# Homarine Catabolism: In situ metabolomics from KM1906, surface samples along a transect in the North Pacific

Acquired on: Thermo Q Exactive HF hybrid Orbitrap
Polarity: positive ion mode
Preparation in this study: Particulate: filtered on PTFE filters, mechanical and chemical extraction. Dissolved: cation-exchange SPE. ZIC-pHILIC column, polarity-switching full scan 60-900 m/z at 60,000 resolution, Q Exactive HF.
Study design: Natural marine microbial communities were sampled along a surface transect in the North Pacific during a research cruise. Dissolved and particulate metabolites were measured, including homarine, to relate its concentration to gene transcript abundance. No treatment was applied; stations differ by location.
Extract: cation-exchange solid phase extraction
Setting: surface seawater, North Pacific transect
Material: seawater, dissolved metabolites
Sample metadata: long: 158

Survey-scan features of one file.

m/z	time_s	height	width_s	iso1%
141.139	1302	1.6e4	7	-
124.041	1302	2.0e4	34	-
208.939	1302	1.7e4	7	-
135.102	1303	3.6e4	149	-
151.097	1303	1.9e4	59	-
479.863	1303	1.6e4	21	-
137.096	1303	1.6e4	7	-
117.103	1304	1.8e4	82	-
67.042	1304	1.6e4	14	-
266.915	1307	2.0e4	48	-
265.177	1307	1.7e4	14	-
227.274	1307	1.7e4	30	-
154.086	1307	1.5e4	8	-
138.066	1310	2.1e4	47	-
169.086	1310	1.9e4	124	-
122.060	1311	1.7e4	29	-
214.255	1313	2.0e4	5	-
227.271	1313	1.7e4	10	-
404.859	1314	1.7e4	26	-
246.923	1314	1.5e4	28	-
77.039	1316	4.9e4	6	-
255.116	1316	1.7e4	6	-
129.066	1316	1.7e4	14	-
